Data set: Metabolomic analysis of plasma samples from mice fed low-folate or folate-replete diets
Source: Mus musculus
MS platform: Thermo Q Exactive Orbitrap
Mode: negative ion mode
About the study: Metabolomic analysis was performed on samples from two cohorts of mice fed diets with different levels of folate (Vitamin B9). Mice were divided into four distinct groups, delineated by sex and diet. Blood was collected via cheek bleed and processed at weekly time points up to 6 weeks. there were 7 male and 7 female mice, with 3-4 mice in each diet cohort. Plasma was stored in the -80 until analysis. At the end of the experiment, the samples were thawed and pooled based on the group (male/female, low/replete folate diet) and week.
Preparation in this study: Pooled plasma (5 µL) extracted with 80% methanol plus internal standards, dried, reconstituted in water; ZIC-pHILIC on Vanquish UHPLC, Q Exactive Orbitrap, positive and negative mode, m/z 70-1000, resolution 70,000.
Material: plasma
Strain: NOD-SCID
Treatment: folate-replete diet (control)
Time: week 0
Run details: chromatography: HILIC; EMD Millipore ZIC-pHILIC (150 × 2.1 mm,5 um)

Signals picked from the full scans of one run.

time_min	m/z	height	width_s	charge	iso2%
10.21	202.036	8.0e4	12	-	-
10.21	147.041	6.2e4	11	-	-
10.23	164.057	2.5e5	14	-	-
10.23	278.001	7.5e4	14	-	-
10.23	288.910	6.6e4	20	-	-
10.23	370.870	5.5e4	26	-	-
10.23	313.932	4.2e4	26	-	-
10.23	316.982	4.0e4	9	-	-
10.23	234.062	3.9e4	14	-	-
10.25	176.057	2.9e5	10	-	-
10.25	208.935	2.9e5	21	-	-
10.25	155.947	1.7e5	24	1	-
10.25	310.903	1.6e5	24	-	-
10.25	286.912	1.6e5	21	-	-
10.25	233.925	1.4e5	24	-	-
10.25	74.025	5.5e4	33	-	-
10.25	467.142	5.3e4	17	-	-
10.25	170.834	4.2e4	14	-	-
10.27	173.958	3.4e5	27	1	-
10.27	292.892	2.5e5	24	-	-
10.27	277.057	6.5e4	24	-	-
10.27	293.892	5.5e4	17	-	-
10.29	234.922	1.0e5	24	-	-
10.29	312.061	5.6e4	9	-	-
10.31	296.087	4.4e5	12	1	-
10.31	318.069	1.3e5	11	-	-
10.31	190.018	6.5e4	23	-	-
10.31	411.091	5.7e4	19	-	-
10.31	335.903	5.1e4	37	-	-
10.31	141.067	4.6e4	12	-	-
10.33	166.015	2.8e5	9	1	-
10.33	96.978	1.7e5	51	-	-
10.33	232.011	1.7e5	9	-	-
10.33	122.025	1.6e5	11	-	-
10.33	256.094	1.4e5	9	-	-
10.33	78.959	1.3e5	18	-	-
10.33	377.205	5.7e4	7	-	-
10.33	181.015	4.0e4	15	-	-
10.35	203.068	3.6e5	9	1	-
10.35	185.057	3.0e5	9	-	-
10.35	210.029	2.7e5	11	-	-
10.35	103.004	1.0e5	11	-	-
10.35	296.039	8.4e4	15	-	-
10.35	197.958	5.1e4	49	-	-
10.35	192.018	4.5e4	8	-	-
10.37	174.955	2.4e5	25	-	-
10.37	112.041	1.2e5	20	-	-
10.37	225.050	1.0e5	11	-	-
10.37	325.114	6.9e4	12	-	-
10.37	406.903	5.1e4	43	-	-
10.37	291.019	4.8e4	13	-	-
10.37	396.866	4.8e4	38	-	-
10.39	175.025	4.5e5	11	1	-
10.39	251.004	1.4e5	9	-	-
10.39	328.982	8.3e4	9	-	-
10.39	140.978	5.4e4	38	-	-
10.39	250.008	4.5e4	8	-	-
10.41	222.008	3.2e5	11	1	-
10.41	122.968	9.0e4	43	-	-
10.41	178.073	8.3e4	11	-	-
10.41	220.937	6.1e4	36	-	-
10.41	341.089	4.9e4	14	-	-
10.41	324.946	4.8e4	11	-	-
10.43	73.030	2.0e5	23	-	-
10.43	194.940	1.3e5	31	-	-
10.43	156.944	1.2e5	31	-	-
10.43	276.932	9.1e4	43	-	-
10.43	280.904	6.0e4	38	-	-
10.43	317.111	5.3e4	11	-	-
10.45	336.899	1.9e5	37	1	-
10.45	188.940	1.0e5	29	-	-
10.45	168.991	8.0e4	11	-	-
10.45	258.039	7.1e4	12	-	-
10.45	320.896	5.3e4	33	-	-
10.45	74.994	4.5e4	49	-	-
10.45	246.968	4.5e4	11	-	-
10.47	207.831	1.0e5	101	-	-
10.47	298.914	1.0e5	37	-	-
10.47	171.042	9.9e4	10	-	-
10.47	228.932	9.1e4	29	-	-
10.47	211.034	5.2e4	8	-	-
10.47	239.023	4.7e4	15	-	-
10.49	162.961	1.2e5	32	-	-
10.49	260.024	1.1e5	12	-	-
10.49	134.973	9.2e4	34	-	-
10.49	358.881	8.4e4	30	1	-
10.49	204.914	7.4e4	31	-	-
10.49	391.982	6.0e4	25	-	-
10.49	156.955	5.7e4	30	-	-
10.49	180.959	5.0e4	34	-	-
10.49	134.961	4.5e4	34	-	-
10.49	259.921	4.4e4	50	-	-
10.51	258.921	2.8e5	43	-	-
10.51	198.955	1.8e5	76	-	-
10.51	206.047	6.9e4	39	-	-
10.51	313.005	6.0e4	19	-	-
10.51	222.916	5.1e4	30	-	-
10.51	114.902	4.4e4	90	-	-
10.51	380.863	4.3e4	30	-	-
10.53	442.963	2.9e5	19	-	-
10.53	520.940	9.6e4	15	1	-
10.53	408.993	7.4e4	18	-	-
10.53	307.152	6.9e4	23	-	-
10.53	130.999	5.8e4	21	-	-
10.53	201.038	5.6e4	7	-	-
10.53	206.997	4.7e4	14	-	-
10.53	328.926	4.2e4	45	-	-
10.55	390.982	4.0e5	20	-	-
10.55	274.003	3.0e5	12	1	7
10.55	83.014	1.0e5	20	-	-
10.55	468.960	9.7e4	24	1	-
10.55	257.925	7.0e4	44	-	-
10.55	116.960	4.3e4	159	-	-
10.57	111.009	4.1e5	21	1	-
10.57	85.030	2.9e5	24	-	-
10.57	253.050	1.3e5	11	-	-
10.57	284.975	1.1e5	17	-	-
10.57	389.986	1.0e5	20	-	-
10.57	71.014	9.5e4	23	-	-
10.57	188.987	8.1e4	19	-	-
10.57	364.986	7.9e4	18	-	-
10.59	132.868	4.4e5	8	-	-
10.59	99.009	2.9e5	24	-	-
10.59	223.046	1.7e5	11	-	-
10.59	260.126	1.4e5	11	-	-
10.59	231.051	9.4e4	12	-	-
10.59	312.110	8.7e4	12	-	-
10.59	443.964	5.6e4	20	-	-
10.59	382.996	4.0e4	21	-	-
10.61	294.994	7.9e4	21	-	-
10.61	460.974	7.0e4	20	-	-
10.61	255.060	6.2e4	11	-	-
10.61	282.108	4.5e4	8	-	-
10.63	233.078	3.3e5	11	1	-
10.63	300.992	6.7e4	12	-	-
10.63	265.006	4.9e4	9	-	-
10.65	260.999	3.6e5	12	1	10
10.65	243.024	1.9e5	14	-	-
10.65	120.013	1.6e5	13	-	-
10.65	241.013	1.5e5	14	-	-
10.65	173.010	1.2e5	14	-	-
10.65	152.981	1.1e5	17	-	-
10.65	249.027	1.0e5	13	-	-
10.65	246.028	7.1e4	13	-	-
10.65	88.012	4.4e4	20	-	-
10.65	160.026	4.3e4	14	-	-
10.67	140.012	3.6e5	13	-	-
10.67	269.013	2.5e5	12	-	-
10.67	309.006	5.7e4	11	-	-
10.67	474.935	5.4e4	8	-	-
10.67	151.985	4.6e4	13	-	-
10.67	313.018	4.5e4	6	-	-
10.69	344.977	2.6e5	9	1	-
10.69	166.997	2.5e5	8	-	-
10.69	396.958	1.6e5	9	1	-
10.69	107.934	1.1e5	204	-	-
10.69	124.020	1.1e5	14	-	-
10.69	206.989	9.7e4	8	-	-
10.69	145.010	8.0e4	8	-	-
10.69	105.038	7.7e4	11	-	-
10.69	145.020	7.3e4	9	-	-
10.69	343.981	6.3e4	11	-	-
10.69	145.062	4.5e4	13	-	-
10.71	503.163	1.9e5	12	1	-
10.71	150.031	1.8e5	11	-	-
10.71	145.009	7.9e4	9	-	-
10.71	242.913	5.9e4	9	-	-
10.71	296.123	5.8e4	7	-	-
10.71	326.966	5.7e4	7	-	-
10.71	332.993	4.1e4	6	-	-
10.73	132.868	3.5e5	7	-	-
10.73	422.954	1.2e5	7	1	-
10.73	145.022	7.2e4	7	-	-
10.75	78.959	4.3e5	4	-	-
10.75	274.141	3.1e5	11	1	-
10.75	372.972	2.3e5	6	-	-
10.75	260.089	1.7e5	9	-	-
10.75	450.949	1.1e5	5	-	-
10.75	264.974	9.8e4	5	-	-
10.75	217.120	8.3e4	11	-	-
10.75	158.944	5.9e4	6	-	-
10.75	546.936	5.7e4	4	-	-
10.75	323.063	5.4e4	9	-	-
10.75	371.976	4.9e4	6	-	-
10.75	366.990	4.0e4	5	-	-
10.77	312.892	3.6e5	6	-	-
10.77	139.007	2.9e5	5	-	-
10.77	330.902	1.4e5	6	-	-
10.77	240.020	1.3e5	15	-	-
10.77	201.052	1.2e5	9	-	-
10.77	239.035	1.2e5	8	-	-
10.77	390.869	1.2e5	6	-	-
10.77	245.126	7.4e4	11	-	-
10.77	338.888	7.0e4	6	-	-
10.77	196.929	6.1e4	7	-	-
10.77	219.063	5.8e4	7	-	-
10.77	383.048	5.2e4	6	-	-
10.77	401.058	5.0e4	9	-	-
10.77	167.998	5.0e4	7	-	-
10.77	253.924	4.7e4	5	-	-
